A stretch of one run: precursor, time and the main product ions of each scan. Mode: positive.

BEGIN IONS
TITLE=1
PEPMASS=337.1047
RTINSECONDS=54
137.0225 16
151.0937 16
176.1240 15
209.1551 21
216.7706 19
219.0181 15
225.1071 18
249.9957 17
260.0519 22
265.0831 15
268.1249 16
317.2195 26
335.2137 15
337.1043 100
END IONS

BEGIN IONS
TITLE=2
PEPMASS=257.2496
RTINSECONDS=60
128.8856 30
135.1119 54
153.1313 35
178.1188 31
179.0870 35
183.9702 37
197.0895 39
199.0924 30
215.2042 33
237.2384 37
239.1429 31
240.1504 34
241.1902 32
257.2468 100
END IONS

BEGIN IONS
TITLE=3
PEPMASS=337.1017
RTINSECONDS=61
223.0990 27
233.0173 9
249.0997 27
271.1646 21
285.1116 21
287.7322 8
296.0256 21
318.1419 20
335.1846 24
337.1016 100
END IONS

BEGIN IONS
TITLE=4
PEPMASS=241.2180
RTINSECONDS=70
109.1017 61
143.9531 62
163.0805 57
164.0759 65
182.0556 61
201.1759 57
204.0543 95
222.1219 69
223.2047 65
224.1347 75
227.1604 69
239.0795 100
239.2381 57
241.2206 58
END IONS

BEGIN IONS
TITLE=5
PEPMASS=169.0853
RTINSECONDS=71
97.0943 89
111.8653 100
118.1269 30
133.1019 57
133.9760 66
136.0620 71
140.0304 69
151.0987 39
155.1526 44
155.9494 59
158.9739 54
159.0191 20
167.0647 27
167.1033 16
END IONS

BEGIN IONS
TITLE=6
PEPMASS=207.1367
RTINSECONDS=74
105.0650 39
107.0800 35
119.0828 30
141.9328 49
144.0797 39
145.0201 35
146.0601 41
159.1069 32
173.0890 28
175.0980 36
188.0680 100
189.0754 60
205.0916 35
207.1381 39
END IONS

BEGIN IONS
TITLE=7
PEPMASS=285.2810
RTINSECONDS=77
122.1562 25
133.1157 33
147.0043 30
161.8375 30
174.1590 30
185.1462 27
215.1560 30
222.1338 29
228.7741 31
230.0010 25
235.0635 28
243.2332 33
271.1481 34
285.2798 100
END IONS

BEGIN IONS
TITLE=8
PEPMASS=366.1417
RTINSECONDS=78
166.0808 100
186.7992 90
233.1084 50
269.9205 88
305.2360 76
309.3531 64
327.1906 56
331.0433 98
342.1732 82
364.2744 54
END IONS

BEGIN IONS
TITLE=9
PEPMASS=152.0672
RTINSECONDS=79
110.0121 92
110.0601 100
150.0680 94
END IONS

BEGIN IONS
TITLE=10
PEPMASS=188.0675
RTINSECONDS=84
106.0713 31
118.0642 35
125.9873 42
129.1140 15
142.0682 34
146.0601 35
153.0945 32
155.0388 35
165.9811 22
166.1221 13
166.9132 34
171.1361 28
173.1233 20
188.0705 100
END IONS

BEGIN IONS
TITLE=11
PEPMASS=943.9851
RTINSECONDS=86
322.1132 4
525.0025 16
748.0179 25
856.9836 16
943.9850 100
END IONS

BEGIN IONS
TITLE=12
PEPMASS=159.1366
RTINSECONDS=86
95.0849 83
96.0871 100
102.0896 75
123.0733 79
157.0827 50
END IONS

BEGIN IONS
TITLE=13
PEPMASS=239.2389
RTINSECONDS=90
116.9295 48
123.0820 66
151.1183 66
163.0756 63
170.0493 74
171.0579 49
196.0514 48
196.1378 60
199.2160 100
207.1423 48
237.0468 64
237.1035 44
END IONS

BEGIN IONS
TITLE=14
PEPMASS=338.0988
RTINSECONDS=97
181.0578 77
221.0700 84
225.2534 89
252.1243 81
253.0670 72
267.1577 65
283.1721 81
290.3070 86
293.1797 72
299.1498 67
307.7761 77
318.1275 100
319.1863 72
329.0182 67
END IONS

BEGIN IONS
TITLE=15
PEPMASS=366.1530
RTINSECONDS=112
143.8982 67
161.0814 67
185.2221 52
200.2116 75
214.0423 49
246.1120 65
256.2689 60
275.0855 67
284.1077 100
312.3008 67
333.3034 63
343.1682 78
349.1375 68
351.1225 54
END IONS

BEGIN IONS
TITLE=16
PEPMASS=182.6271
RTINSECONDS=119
97.9659 44
113.9653 47
119.0828 57
125.9870 78
138.0659 51
140.0680 61
141.9579 100
149.1330 51
159.9691 44
167.0671 49
167.1108 60
181.0685 65
181.0872 68
181.1247 46
END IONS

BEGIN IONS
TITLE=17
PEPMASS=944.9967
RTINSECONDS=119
263.2068 52
310.8705 50
363.0329 80
436.1308 66
452.8987 64
515.1922 52
519.0394 68
596.2728 62
659.5789 100
691.3535 54
718.3705 88
776.5292 64
831.2548 66
835.3859 92
END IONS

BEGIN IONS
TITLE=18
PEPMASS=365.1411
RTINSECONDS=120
207.0733 13
255.0753 9
267.0667 13
307.1933 12
308.2757 8
345.3837 18
361.6729 9
365.1380 100
END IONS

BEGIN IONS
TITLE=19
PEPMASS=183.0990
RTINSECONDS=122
112.8674 28
119.0806 12
129.9677 27
141.9576 26
162.0071 35
163.0678 31
181.0712 24
183.0992 100
END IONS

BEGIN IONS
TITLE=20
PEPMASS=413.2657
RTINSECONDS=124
307.1340 22
323.2387 50
343.9131 12
346.1573 36
367.2815 24
370.0254 32
370.4160 23
386.8399 9
390.9219 26
411.4027 34
413.2698 100
END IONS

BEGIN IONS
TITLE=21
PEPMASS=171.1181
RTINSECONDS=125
91.0546 64
99.0436 54
109.1142 75
116.9294 57
125.9826 84
127.0730 54
138.9890 66
146.8933 11
148.0462 100
152.9589 98
154.0834 70
154.9667 80
169.1036 86
END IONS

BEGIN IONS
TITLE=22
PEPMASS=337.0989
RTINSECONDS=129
245.1353 100
295.2793 34
298.1111 60
310.3339 62
312.2055 60
317.1839 74
318.9730 82
335.1370 90
335.2098 46
END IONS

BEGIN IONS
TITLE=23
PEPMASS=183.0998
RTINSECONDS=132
91.9170 17
97.0649 17
97.9710 16
101.9487 16
123.1151 24
139.0407 17
140.9600 17
141.9572 37
143.9389 17
143.9587 16
159.9618 15
162.0732 19
181.0500 16
183.0992 100
END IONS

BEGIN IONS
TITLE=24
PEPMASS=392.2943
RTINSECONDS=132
142.0040 30
144.9603 31
147.1613 23
149.0252 100
150.0266 39
183.0911 26
229.1146 29
259.1350 27
279.1575 59
327.0540 33
344.9218 38
345.1400 35
365.0043 31
377.2701 29
END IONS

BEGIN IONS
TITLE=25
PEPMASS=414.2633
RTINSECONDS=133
189.0612 44
202.9782 57
235.0543 67
261.1444 67
283.7051 51
285.0948 56
295.1564 44
323.2138 56
341.0292 100
371.1635 40
381.4178 46
398.2044 71
412.0975 74
412.2107 47
END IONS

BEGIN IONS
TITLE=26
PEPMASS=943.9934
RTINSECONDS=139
183.1071 34
320.8420 19
338.9629 20
464.0131 29
637.5309 34
686.9336 23
701.6598 34
724.3152 24
731.1718 26
807.7300 24
855.0542 36
888.7340 12
906.7137 20
944.0042 100
END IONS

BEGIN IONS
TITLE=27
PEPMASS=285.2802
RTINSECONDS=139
105.0303 29
127.0841 25
141.1253 32
171.2061 36
198.1413 27
199.0557 25
199.2045 22
234.1976 28
260.9900 25
261.1765 35
268.0826 22
269.2538 34
283.0684 26
285.2783 100
END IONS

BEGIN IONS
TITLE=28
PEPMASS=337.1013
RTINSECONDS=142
128.9806 13
131.0594 13
203.0918 12
212.0090 11
220.7745 16
221.0940 11
227.0556 12
256.0047 13
263.0103 12
263.0846 12
276.0042 12
295.1294 12
333.6853 17
337.1052 100
END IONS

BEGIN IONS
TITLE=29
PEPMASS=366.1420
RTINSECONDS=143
111.0459 30
121.0392 30
145.0179 42
180.1834 34
180.9537 35
182.9915 28
194.9883 36
204.2450 51
208.1233 29
254.0912 31
281.9180 28
334.0490 33
342.3246 28
366.1423 100
END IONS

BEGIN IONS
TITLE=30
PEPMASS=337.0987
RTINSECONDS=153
156.8903 63
175.0427 75
183.1260 89
201.0601 67
206.0979 100
225.1131 67
227.0644 84
235.0207 84
235.0665 98
240.9281 96
289.9173 77
313.2018 77
316.1817 67
335.2173 70
END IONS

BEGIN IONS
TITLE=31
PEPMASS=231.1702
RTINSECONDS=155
100.9284 60
116.0679 59
128.9465 60
132.1027 100
143.9842 73
150.1290 86
171.1047 84
172.1163 89
181.0500 81
210.0600 65
213.1435 63
220.0592 73
229.0964 68
229.1565 65
END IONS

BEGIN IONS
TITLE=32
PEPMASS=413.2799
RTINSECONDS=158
98.8852 82
107.0882 84
113.9569 69
135.0562 100
241.9362 60
276.1460 82
281.1395 100
285.1685 69
344.8475 13
354.1909 80
374.2564 33
END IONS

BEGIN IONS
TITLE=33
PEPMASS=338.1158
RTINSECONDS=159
113.1297 78
116.9982 73
130.0563 80
180.9373 35
225.1190 100
291.9711 88
295.1870 96
299.1361 82
299.1637 67
317.9820 86
318.1062 84
321.3163 71
END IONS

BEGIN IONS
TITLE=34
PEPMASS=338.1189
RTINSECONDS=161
194.9799 71
225.1103 58
249.0590 40
254.0784 50
255.9855 74
272.0799 27
276.2190 29
295.0335 27
297.2255 82
300.2735 50
302.2461 47
306.9250 100
336.1036 48
338.1164 69
END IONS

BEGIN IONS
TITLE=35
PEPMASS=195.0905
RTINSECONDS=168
138.0684 28
193.0918 40
195.0908 100
END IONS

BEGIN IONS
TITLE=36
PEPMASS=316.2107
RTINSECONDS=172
118.0945 26
129.0550 20
131.0387 21
142.9399 21
149.0529 21
150.0630 26
175.0927 25
176.0870 23
185.1705 24
201.2464 22
216.1238 23
219.0947 24
276.1328 23
316.2102 100
END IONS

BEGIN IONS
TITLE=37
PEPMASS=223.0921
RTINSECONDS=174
77.0089 12
113.9612 6
123.1138 22
124.8971 11
141.9566 13
145.1017 17
147.1202 19
149.1016 20
171.0657 12
171.1177 24
184.9676 12
221.1028 20
223.0939 100
END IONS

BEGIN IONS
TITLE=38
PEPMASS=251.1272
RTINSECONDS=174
89.9734 58
112.0443 62
139.0336 62
145.0993 68
167.0699 55
191.0066 62
208.0961 55
215.9773 65
217.1958 46
218.1149 53
229.1086 79
231.1557 59
235.2101 46
249.1093 100
END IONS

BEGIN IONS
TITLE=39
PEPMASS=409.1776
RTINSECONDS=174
127.0685 53
149.0239 45
206.0695 45
213.0738 55
223.1318 60
228.8285 58
251.1238 65
259.0901 48
363.1814 47
391.2017 67
399.1942 83
401.2368 54
407.1830 100
407.1891 51
END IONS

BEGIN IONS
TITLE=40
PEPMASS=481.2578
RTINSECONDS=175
156.0166 39
167.0699 41
183.0695 32
192.0753 32
211.1230 32
225.1054 57
253.0863 40
267.1223 51
283.1502 33
311.1026 40
435.1427 37
446.2148 38
474.9103 52
481.2517 100
END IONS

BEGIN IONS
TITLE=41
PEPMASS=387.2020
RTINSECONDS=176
95.0867 100
163.1569 86
167.8657 78
199.0979 91
207.1320 78
213.0359 78
225.1460 90
228.9398 76
267.1320 95
269.0417 74
278.0977 71
380.1944 84
385.0962 74
385.2993 81
END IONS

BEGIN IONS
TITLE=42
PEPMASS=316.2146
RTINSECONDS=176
105.0324 64
139.0617 31
149.0589 61
159.0718 29
179.0736 35
183.0937 31
185.7914 37
200.0990 30
225.1132 47
227.0974 30
251.0890 31
279.1409 34
297.1553 29
316.2150 100
END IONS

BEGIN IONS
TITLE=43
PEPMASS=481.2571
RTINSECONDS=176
137.0622 62
190.0614 61
229.0934 62
283.1557 63
289.0945 64
339.0547 58
462.6552 61
463.1906 72
475.6529 58
478.9141 100
478.9837 74
479.2151 64
479.6679 63
479.7115 70
END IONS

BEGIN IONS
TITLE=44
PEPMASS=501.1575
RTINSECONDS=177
122.1013 36
225.0117 31
225.1102 48
239.0904 39
253.0863 35
278.0712 42
284.1614 41
289.1013 33
303.1187 32
308.1013 34
351.1002 48
407.1429 40
433.1893 33
501.1557 100
END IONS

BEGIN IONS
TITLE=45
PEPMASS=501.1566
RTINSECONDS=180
131.0479 10
186.0763 10
188.0936 11
197.1200 13
255.0881 9
257.1107 15
273.0688 9
283.1355 9
305.1526 9
414.1080 10
457.9919 11
475.4053 9
499.2677 24
501.1626 100
END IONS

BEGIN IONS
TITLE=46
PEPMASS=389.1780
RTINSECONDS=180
113.0620 25
135.1164 29
145.0062 32
149.0205 26
149.0942 29
158.1243 25
167.0698 27
201.0912 29
207.1326 29
318.3727 27
360.1681 29
374.1642 31
380.2059 32
389.1792 100
END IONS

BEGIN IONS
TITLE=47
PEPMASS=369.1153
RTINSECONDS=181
123.0421 15
133.0950 14
184.0698 16
198.1188 14
235.0939 17
257.0627 15
269.3321 17
327.3453 14
334.0703 15
341.0916 16
352.1113 18
354.2171 21
367.2040 42
369.1141 100
END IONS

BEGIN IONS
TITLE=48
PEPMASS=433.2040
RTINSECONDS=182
133.0881 36
167.0697 31
178.0760 34
179.1294 32
203.0717 38
215.1238 32
239.0933 32
274.1486 31
285.1148 30
340.0961 37
355.2517 31
415.2528 30
430.9797 39
433.2045 100
END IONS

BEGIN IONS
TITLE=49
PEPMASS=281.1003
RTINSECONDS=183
110.9807 57
143.0518 46
170.0569 49
182.0770 48
185.0775 100
205.0819 54
214.0422 55
223.0513 51
232.0642 46
241.1103 55
244.0522 48
250.0807 56
265.1422 59
278.0810 46
END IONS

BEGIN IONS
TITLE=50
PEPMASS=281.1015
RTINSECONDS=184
135.0794 35
151.1060 42
155.0336 37
185.0782 37
189.0419 38
193.0889 33
205.0477 43
219.1065 38
221.0878 37
223.0543 77
243.0923 46
259.0190 37
267.2327 34
281.1018 100
END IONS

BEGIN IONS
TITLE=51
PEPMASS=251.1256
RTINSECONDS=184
143.9029 18
153.0893 12
160.1278 13
171.0499 13
177.0974 12
184.0591 17
193.0612 14
217.1063 14
228.1093 16
233.0051 15
233.1084 15
240.0514 13
249.1083 24
251.1250 100
END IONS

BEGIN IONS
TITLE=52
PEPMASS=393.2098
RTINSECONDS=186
113.0240 20
149.0228 39
209.1294 21
220.0990 20
237.1310 20
243.7229 20
263.1555 21
278.2140 24
316.3908 27
322.6775 24
329.1956 23
382.7058 26
391.1466 24
393.2110 100
END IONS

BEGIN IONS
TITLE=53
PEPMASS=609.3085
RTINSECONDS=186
185.0781 35
214.0569 36
227.0556 35
237.9102 38
265.1644 40
281.1031 38
351.1674 41
371.1138 40
404.9292 35
483.3893 39
550.9492 51
591.3702 38
606.6463 38
609.3094 100
END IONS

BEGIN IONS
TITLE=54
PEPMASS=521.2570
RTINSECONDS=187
128.1524 17
154.0491 19
156.0690 18
201.1198 18
216.8618 17
218.1240 16
221.1474 21
251.1138 19
307.1172 16
365.1226 16
426.9737 17
479.2371 24
518.6145 19
521.2577 100
END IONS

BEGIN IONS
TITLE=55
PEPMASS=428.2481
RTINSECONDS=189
177.1137 27
216.1210 33
221.1357 29
225.1554 27
226.0822 34
233.1181 27
242.0978 28
361.0988 28
408.0357 31
411.2212 100
412.2285 76
421.0108 32
426.0491 28
426.2157 52
END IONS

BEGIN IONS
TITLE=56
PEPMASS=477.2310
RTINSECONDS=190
98.9725 7
133.0930 6
151.0328 6
251.0830 6
295.1295 6
304.1213 5
347.1510 6
361.0909 6
365.1263 6
384.1520 7
459.2865 6
475.1197 6
475.1772 6
477.2300 100
END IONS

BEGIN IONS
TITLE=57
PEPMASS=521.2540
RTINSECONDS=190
107.0472 13
163.0224 12
167.0906 13
178.0711 10
179.0685 10
221.1444 10
241.1385 11
290.1076 10
345.7395 10
363.1513 11
369.9762 10
388.0473 10
518.9318 14
521.2561 100
END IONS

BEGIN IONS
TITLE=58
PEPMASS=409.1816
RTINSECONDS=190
107.1399 24
136.0576 24
162.0733 28
260.1583 24
277.1761 25
307.1660 28
324.1237 27
349.1825 24
350.1914 26
353.2370 31
360.3047 26
391.1863 42
407.1895 100
409.1833 90
END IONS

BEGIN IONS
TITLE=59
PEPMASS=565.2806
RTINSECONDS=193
132.0570 12
148.0851 13
175.0744 12
231.1224 15
256.9928 12
283.1504 13
294.1658 13
321.1669 22
339.1281 14
409.1375 13
451.0545 12
523.8032 13
563.2231 12
565.2820 100
END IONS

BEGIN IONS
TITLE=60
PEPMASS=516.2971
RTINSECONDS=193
125.0573 27
131.0708 24
155.0758 27
163.0985 26
181.0452 24
284.1145 27
303.1396 26
305.1609 55
411.2183 25
444.9544 26
496.2650 27
497.2187 26
499.2792 100
500.2827 42
END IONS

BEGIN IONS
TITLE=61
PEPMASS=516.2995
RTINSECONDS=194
135.0424 14
198.8115 13
261.1385 12
285.1686 13
306.1582 13
330.8441 13
343.1053 12
360.0888 13
380.0352 12
418.1478 12
481.2601 21
499.2739 100
500.2775 16
516.2996 21
END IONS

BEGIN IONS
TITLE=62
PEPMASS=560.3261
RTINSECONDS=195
99.0456 16
141.0686 18
145.0872 15
196.0930 15
197.0809 25
249.0682 15
301.1352 16
326.9998 17
499.2679 15
543.2957 100
544.3096 23
545.2864 21
547.3494 15
560.3307 44
END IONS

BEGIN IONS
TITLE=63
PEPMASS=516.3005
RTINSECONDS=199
132.0845 18
261.1339 26
297.1673 20
334.1799 19
335.0756 19
349.1768 20
353.9666 18
430.1708 20
432.1628 18
499.2775 100
500.2763 81
503.3138 32
514.2535 20
516.3017 24
END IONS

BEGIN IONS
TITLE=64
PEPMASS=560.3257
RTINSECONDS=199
126.0657 12
133.0875 19
181.0589 13
221.1433 13
230.0918 12
305.1601 16
312.0724 14
360.1987 12
393.2044 15
497.2651 12
543.3004 100
544.3016 18
556.9924 13
560.3307 35
END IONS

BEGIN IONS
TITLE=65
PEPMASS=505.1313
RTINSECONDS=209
101.0083 13
107.0861 13
159.0642 15
176.1002 14
191.0669 13
193.1555 13
209.1557 18
241.1195 13
464.1202 13
502.1254 15
502.2576 15
503.1964 17
503.2715 14
505.1341 100
END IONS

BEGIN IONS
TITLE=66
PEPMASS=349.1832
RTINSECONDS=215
165.0892 18
204.0538 16
241.1438 16
252.1286 32
272.7624 16
298.1621 17
299.1631 17
305.1623 26
338.2035 43
338.6794 18
340.2088 19
347.1979 17
347.6595 18
349.1835 100
END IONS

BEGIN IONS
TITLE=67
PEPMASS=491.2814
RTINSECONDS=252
98.1049 12
143.9792 13
179.9560 13
221.1291 14
225.1308 13
292.2227 12
309.6960 13
320.1755 15
351.1258 19
392.2056 14
445.8778 16
459.1892 14
488.2844 14
491.2805 100
END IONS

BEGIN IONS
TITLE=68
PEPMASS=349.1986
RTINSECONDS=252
117.8415 32
125.0571 33
133.1084 36
147.0814 30
151.0789 27
160.0723 26
183.0988 26
186.1277 26
205.1530 28
247.7662 28
264.0502 28
309.1988 31
347.2058 36
349.1993 100
END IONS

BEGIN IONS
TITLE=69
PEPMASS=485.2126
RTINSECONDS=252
146.1030 13
151.0741 17
169.0849 14
215.0828 13
221.1172 15
250.8050 16
348.1967 14
397.1482 13
469.3159 16
471.2400 14
471.4985 13
475.2270 18
483.6992 15
485.2166 100
END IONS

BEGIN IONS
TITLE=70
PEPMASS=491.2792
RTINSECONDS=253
86.9909 36
99.9806 34
133.0857 37
160.9801 37
188.1034 37
199.1200 39
222.1364 41
234.0328 34
268.0008 34
289.1752 34
291.0533 34
350.6670 41
354.2392 37
491.2825 100
END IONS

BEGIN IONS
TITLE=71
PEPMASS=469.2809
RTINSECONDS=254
102.0691 54
117.0950 49
122.9625 46
179.1185 44
221.0372 52
239.0992 53
254.1445 53
263.1111 48
265.1606 52
282.1413 47
293.1829 49
462.2464 60
467.2587 100
469.2790 76
END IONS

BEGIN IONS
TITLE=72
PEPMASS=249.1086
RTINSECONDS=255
133.1039 80
134.9589 26
137.0945 24
140.0348 83
158.1090 54
206.2261 76
210.1201 52
229.0145 87
229.2074 85
231.0824 94
231.1853 28
247.0959 100
247.1303 100
END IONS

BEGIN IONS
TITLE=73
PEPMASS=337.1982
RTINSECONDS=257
109.1098 31
145.1038 26
153.0965 22
175.1188 31
209.1347 29
222.0801 27
223.1372 23
239.0930 32
259.0159 25
311.8853 28
321.1126 24
335.1807 69
335.2318 25
337.2010 100
END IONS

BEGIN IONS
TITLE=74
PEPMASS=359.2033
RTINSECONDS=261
108.9333 9
147.0838 10
163.0728 10
193.1164 8
197.0304 9
197.1087 12
199.7976 11
232.1520 10
257.0530 9
283.1118 10
298.1591 9
321.1449 9
325.1953 9
359.2058 100
END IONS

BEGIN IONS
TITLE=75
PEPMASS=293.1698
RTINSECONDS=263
79.0004 51
131.0545 44
133.1086 46
135.0609 42
152.0566 35
183.1419 39
196.1095 52
199.1060 33
231.1734 35
274.1417 51
275.2009 45
277.2217 44
278.1703 43
293.1717 100
END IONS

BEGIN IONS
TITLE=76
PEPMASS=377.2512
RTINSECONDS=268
84.0332 38
87.8786 38
143.1063 38
144.0101 47
145.1061 44
147.0498 42
151.0396 38
179.0731 40
186.0798 39
217.1392 100
219.0943 37
236.1077 48
267.1931 41
313.0883 38
END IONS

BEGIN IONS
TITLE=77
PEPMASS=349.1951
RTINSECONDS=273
205.1360 14
217.1134 11
233.1174 16
235.1335 11
259.0834 12
283.8759 11
293.1823 12
293.2078 12
319.1151 13
329.2060 13
331.1807 11
332.0905 13
347.1815 19
349.1997 100
END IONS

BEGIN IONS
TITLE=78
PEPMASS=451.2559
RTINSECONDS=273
188.1835 17
227.1242 21
239.0779 19
261.1057 33
274.0958 15
305.1837 18
313.1522 15
317.1717 19
335.1847 22
433.2198 21
433.2669 15
435.9854 18
449.2500 59
451.2618 100
END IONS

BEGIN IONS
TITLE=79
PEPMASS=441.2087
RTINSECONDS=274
160.0395 4
179.0732 4
218.0586 5
227.1180 4
236.0803 6
245.1320 5
273.1045 5
310.7474 6
360.1373 4
367.2047 4
428.3552 5
439.1338 7
439.2371 7
441.2073 100
END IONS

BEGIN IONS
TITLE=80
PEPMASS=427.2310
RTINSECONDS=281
175.8465 6
188.1042 7
195.0044 6
217.2658 6
231.0795 7
231.8578 8
253.0762 7
279.7759 8
280.1255 7
363.1047 8
364.2434 7
405.0163 7
425.2186 12
427.2313 100
END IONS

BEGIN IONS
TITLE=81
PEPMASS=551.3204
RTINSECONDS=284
137.0596 78
183.0314 70
207.1315 80
244.0985 66
274.8705 66
337.1144 68
368.2199 70
403.0959 81
445.9952 72
498.3010 70
527.9875 66
537.9722 77
548.2742 73
548.3165 100
END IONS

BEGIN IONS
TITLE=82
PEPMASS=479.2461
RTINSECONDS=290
91.0336 33
111.0436 52
120.0643 36
157.0888 34
158.0816 35
165.0511 40
217.1016 100
261.1058 46
263.1506 37
325.1701 38
342.1949 38
367.1439 35
473.8784 36
477.3177 40
END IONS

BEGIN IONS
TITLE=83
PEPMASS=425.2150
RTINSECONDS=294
130.0061 23
170.9689 24
170.9975 24
180.0760 27
197.8888 24
233.1171 26
244.7736 28
264.1178 24
331.2092 26
369.2173 24
416.1835 32
418.7088 30
423.2259 46
425.2144 100
END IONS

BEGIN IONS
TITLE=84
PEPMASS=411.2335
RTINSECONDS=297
96.0496 19
121.9800 15
165.1327 16
211.1310 22
243.1166 16
265.1149 20
267.2451 19
301.2011 17
305.1275 18
349.4192 20
367.2120 20
409.2182 26
409.2480 28
411.2331 100
END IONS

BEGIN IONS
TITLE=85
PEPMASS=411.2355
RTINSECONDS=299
143.1016 22
239.1115 23
290.0456 24
303.1631 24
305.9766 22
310.0811 23
330.2104 22
351.3083 21
372.1911 22
382.1988 29
382.9307 23
409.1606 26
409.2492 24
411.2337 100
END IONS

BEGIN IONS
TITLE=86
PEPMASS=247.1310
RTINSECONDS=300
98.1364 19
121.0674 15
135.0562 18
153.1311 15
156.1009 22
157.8490 15
158.9637 18
169.1237 22
185.9241 15
231.1341 16
235.1121 17
245.0953 18
245.1409 16
247.1305 100
END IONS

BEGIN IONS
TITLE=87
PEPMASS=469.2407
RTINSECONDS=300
95.0846 12
123.0796 13
141.0732 13
165.9934 13
193.8085 13
212.0897 13
251.1486 13
281.1227 13
297.1710 14
337.1621 13
379.1933 16
415.2546 13
451.2101 13
469.2362 100
END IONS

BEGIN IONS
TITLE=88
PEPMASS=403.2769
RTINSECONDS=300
84.8692 30
133.0949 32
158.0816 34
176.1106 39
221.1380 48
226.2163 100
227.2208 36
228.2203 30
229.1413 44
270.2408 90
308.1567 35
384.2173 45
386.2722 36
400.6583 33
END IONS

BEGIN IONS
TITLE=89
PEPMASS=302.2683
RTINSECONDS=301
112.0762 15
121.0960 14
198.9912 15
217.1165 15
225.1490 17
236.2369 50
251.2057 16
261.1123 17
266.2459 100
267.2165 18
267.2524 44
268.2522 14
284.2636 22
285.2639 15
END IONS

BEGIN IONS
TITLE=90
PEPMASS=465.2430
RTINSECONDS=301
109.0643 18
149.0918 19
177.1372 31
187.1231 23
196.0356 17
210.1177 19
280.1294 18
299.1948 18
333.1580 20
357.1978 19
381.2119 19
405.2133 22
463.2751 24
465.2430 100
END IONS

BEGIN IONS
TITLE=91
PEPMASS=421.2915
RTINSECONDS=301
81.8996 27
125.0951 27
164.1065 23
217.0872 28
241.1877 26
248.0986 28
307.1830 30
309.1536 28
379.3023 24
395.9754 25
410.7491 33
419.2348 52
419.2799 38
421.2902 100
END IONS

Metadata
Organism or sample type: Homo sapiens
MS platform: maXis
Study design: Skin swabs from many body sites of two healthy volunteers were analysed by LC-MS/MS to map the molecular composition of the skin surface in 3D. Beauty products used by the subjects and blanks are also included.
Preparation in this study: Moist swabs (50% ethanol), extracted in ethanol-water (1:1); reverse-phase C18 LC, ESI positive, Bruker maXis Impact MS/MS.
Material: skin swab
Method: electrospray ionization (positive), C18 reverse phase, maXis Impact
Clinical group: healthy
Extract: ethanol-water (1:1)
Study: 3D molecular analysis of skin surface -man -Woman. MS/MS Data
